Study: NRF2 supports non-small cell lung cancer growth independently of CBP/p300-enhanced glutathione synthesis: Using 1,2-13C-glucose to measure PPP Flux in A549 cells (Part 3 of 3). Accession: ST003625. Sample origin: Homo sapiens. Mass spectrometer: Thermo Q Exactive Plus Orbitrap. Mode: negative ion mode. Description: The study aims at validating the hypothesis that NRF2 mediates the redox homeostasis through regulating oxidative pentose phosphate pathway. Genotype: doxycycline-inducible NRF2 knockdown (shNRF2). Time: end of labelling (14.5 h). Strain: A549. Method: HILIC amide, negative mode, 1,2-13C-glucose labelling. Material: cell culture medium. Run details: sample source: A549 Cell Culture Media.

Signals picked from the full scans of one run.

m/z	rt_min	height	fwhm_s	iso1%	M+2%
265.148	1.02	1.1e5	4	-	-
326.139	1.02	9.9e4	3	-	-
593.130	1.02	9.8e4	2	-	-
449.312	1.02	9.4e4	3	-	-
212.045	1.02	8.5e4	2	-	-
136.050	1.02	8.3e4	2	-	-
269.212	1.03	9.3e5	3	20	-
149.008	1.03	6.3e5	3	-	-
115.075	1.03	6.2e5	14	-	-
226.060	1.03	5.6e5	3	18	-
249.100	1.03	5.0e5	3	-	-
134.035	1.03	2.6e5	4	-	-
120.055	1.03	2.4e5	4	-	-
148.051	1.03	2.2e5	3	-	-
243.036	1.03	1.5e5	2	-	-
208.046	1.03	1.5e5	2	-	-
249.149	1.03	1.0e5	2	-	-
241.039	1.03	1.1e6	3	-	-
263.165	1.03	4.3e5	3	22	-
381.032	1.03	2.3e5	3	-	-
500.244	1.03	2.0e5	2	-	-
242.038	1.03	1.7e5	2	-	-
448.138	1.03	1.3e5	3	-	-
95.951	1.03	1.1e5	6	-	-
106.040	1.04	1.2e6	3	-	-
145.050	1.04	1.4e5	7	-	-
405.250	1.04	1.3e5	3	-	-
253.123	1.04	1.1e5	2	-	-
309.150	1.04	8.4e4	3	-	-
380.033	1.05	1.1e6	3	-	-
151.039	1.05	7.9e5	3	8	-
447.134	1.05	6.6e5	3	-	-
353.013	1.05	3.7e5	3	25	56
248.080	1.05	3.2e5	3	-	-
136.050	1.05	2.5e5	2	-	-
144.044	1.05	2.0e5	4	-	-
382.029	1.05	1.6e5	3	-	-
213.055	1.05	1.5e5	3	-	-
532.028	1.05	1.5e5	3	53	33
154.946	1.05	1.2e5	7	-	-
301.060	1.05	9.0e4	3	-	-
121.028	1.05	9.6e5	2	11	-
315.229	1.05	2.5e5	3	-	-
257.175	1.05	1.1e5	4	-	-
443.035	1.05	9.0e4	2	-	-
109.039	1.06	1.1e6	3	7	3
96.959	1.06	9.9e5	3	-	-
115.075	1.06	6.8e5	6	-	-
248.846	1.06	4.7e5	4	-	-
82.953	1.06	4.3e5	3	-	-
135.044	1.06	3.3e5	3	-	-
159.065	1.06	3.0e5	4	-	-
253.144	1.06	1.8e5	3	-	-
311.223	1.06	1.4e5	5	-	-
150.001	1.06	1.4e5	3	-	-
99.924	1.06	1.3e5	2	-	-
255.196	1.06	1.1e5	5	-	-
221.154	1.06	1.1e5	3	-	-
136.015	1.06	1.0e5	2	-	-
162.019	1.06	8.3e4	4	-	-
92.024	1.06	6.9e5	3	-	-
169.876	1.06	2.3e5	4	-	-
209.968	1.06	1.9e5	3	-	-
95.024	1.06	5.7e5	3	-	-
132.922	1.06	2.4e5	4	-	-
84.950	1.06	1.6e5	3	-	-
241.181	1.06	1.3e5	4	-	-
222.968	1.06	1.2e5	4	-	-
180.033	1.06	1.1e5	3	-	-
122.035	1.07	3.4e5	3	-	-
356.172	1.07	2.2e5	3	26	-
210.931	1.07	2.1e5	5	-	-
116.933	1.07	1.8e5	15	-	-
196.902	1.07	1.3e5	2	-	-
446.171	1.07	1.2e5	3	-	-
173.003	1.07	9.7e4	6	-	-
208.934	1.07	4.4e5	5	-	-
171.138	1.07	4.3e5	12	14	-
271.228	1.07	4.3e5	4	18	-
347.199	1.07	2.1e5	3	26	32
119.946	1.07	1.5e5	6	-	-
227.165	1.07	1.4e5	7	-	-
84.008	1.07	1.4e5	3	-	-
248.998	1.07	1.2e5	10	-	-
236.105	1.07	1.2e5	2	-	-
130.956	1.07	9.5e4	4	-	-
272.883	1.08	3.2e5	4	-	-
383.176	1.08	2.1e5	2	26	58
94.029	1.08	1.1e5	6	-	-
448.169	1.08	8.3e4	3	-	-
135.970	1.08	8.5e5	4	-	-
195.905	1.08	3.1e5	7	-	-
180.102	1.08	1.5e5	2	-	-
164.034	1.08	9.4e4	3	-	-
314.930	1.09	8.8e4	5	-	-
267.160	1.10	1.2e5	3	-	-
313.931	1.10	1.8e5	4	-	-
110.974	1.10	1.2e5	4	-	-
97.039	1.10	1.2e6	1	6	-
169.876	1.10	2.1e5	2	-	-
167.836	1.10	1.9e5	5	-	-
415.234	1.10	1.2e5	3	-	-
60.001	1.10	1.0e5	2	-	-
249.100	1.11	5.1e5	6	-	-
604.851	1.11	1.4e5	3	-	-
182.045	1.11	1.3e5	4	-	-
365.980	1.11	1.2e5	2	-	-
194.855	1.12	2.1e5	4	-	-
245.894	1.12	1.9e5	2	-	-
240.902	1.12	1.4e5	3	-	-
143.990	1.12	1.3e5	2	-	-
348.898	1.12	1.2e5	3	-	-
313.238	1.12	1.2e5	5	-	-
137.891	1.12	1.0e5	3	-	-
287.197	1.12	9.6e4	2	-	-
266.078	1.12	8.8e4	6	-	-
219.977	1.12	8.6e4	4	-	-
177.908	1.12	8.6e4	4	-	-
248.960	1.12	7.8e5	139	-	-
259.166	1.12	4.3e5	3	14	-
221.874	1.12	3.4e5	3	-	-
129.990	1.12	2.6e5	4	-	-
196.852	1.12	1.9e5	4	-	-
199.144	1.12	1.3e5	3	-	-
132.899	1.12	1.3e5	5	-	-
231.943	1.12	1.1e5	3	-	-
471.943	1.12	1.0e5	4	-	-
163.911	1.12	9.0e4	3	-	-
97.039	1.13	1.3e6	2	-	-
129.054	1.13	7.9e5	1	-	-
63.991	1.13	1.4e5	5	-	-
245.150	1.13	1.1e5	2	-	-
314.995	1.13	8.7e4	7	-	-
106.040	1.13	1.0e6	1	-	-
115.919	1.13	3.1e5	4	-	-
200.128	1.13	1.4e5	3	-	-
201.905	1.13	1.0e5	5	-	-
136.890	1.14	7.2e5	5	-	-
243.899	1.14	4.4e5	3	-	-
162.913	1.14	3.4e5	3	-	-
135.894	1.14	2.6e5	5	-	-
223.872	1.14	2.4e5	3	-	-
169.876	1.14	2.1e5	2	-	-
606.851	1.14	1.2e5	4	-	-
248.894	1.14	1.0e5	2	-	-
323.961	1.14	8.3e4	8	-	-
248.984	1.14	7.1e5	18	-	-
353.049	1.14	7.1e5	3	21	-
381.881	1.14	6.7e5	18	-	-
560.876	1.14	2.5e5	3	-	-
302.985	1.14	2.0e5	4	-	-
132.867	1.14	1.9e5	11	-	-
159.918	1.14	1.8e5	2	-	-
213.149	1.14	1.5e5	6	-	-
562.874	1.14	1.3e5	3	-	-
143.990	1.14	1.3e5	2	-	-
458.010	1.14	6.1e5	2	33	19
315.254	1.14	5.9e5	2	22	-
248.846	1.14	5.1e5	4	-	-
308.011	1.14	1.4e5	3	-	-
211.097	1.14	1.1e5	2	-	-
162.939	1.14	1.0e5	5	-	-
289.024	1.14	9.8e4	2	-	-
285.029	1.14	9.1e4	3	-	-
209.118	1.15	1.0e6	3	13	-
135.970	1.15	8.4e5	3	-	-
143.107	1.15	7.7e5	4	12	-
401.088	1.15	4.6e5	2	19	-
227.004	1.15	3.4e5	2	-	-
243.018	1.15	3.0e5	2	-	-
242.007	1.15	2.3e5	2	-	-
303.039	1.15	1.8e5	2	-	-
248.952	1.15	1.5e5	18	-	-
464.083	1.15	1.5e5	1	-	-
239.032	1.15	1.3e5	2	-	-
253.144	1.15	1.3e5	3	-	-
148.969	1.15	1.2e5	5	-	-
387.254	1.15	1.1e5	3	-	-
226.006	1.15	4.9e5	2	12	-
307.013	1.15	2.2e5	2	-	-
169.833	1.15	1.2e5	13	-	-
169.876	1.16	2.0e5	2	-	-
167.019	1.16	1.5e5	2	-	-
278.995	1.16	1.5e5	3	-	-
151.042	1.17	1.8e5	2	-	-
287.984	1.17	1.1e5	10	-	-
249.100	1.18	4.5e5	4	-	-
90.017	1.19	1.8e5	6	-	-
313.931	1.19	2.1e5	5	-	-
82.040	1.19	1.2e5	5	-	-
141.091	1.19	1.0e5	11	-	-
119.975	1.20	2.1e5	10	-	-
169.876	1.20	2.0e5	2	-	-
213.089	1.20	1.5e5	3	-	-
243.037	1.20	1.1e5	3	-	-
134.864	1.20	9.9e4	5	-	-
164.034	1.20	8.4e4	3	-	-
248.998	1.21	9.7e4	1	-	-
127.947	1.21	8.4e4	4	-	-
115.002	1.21	5.1e5	7	-	-
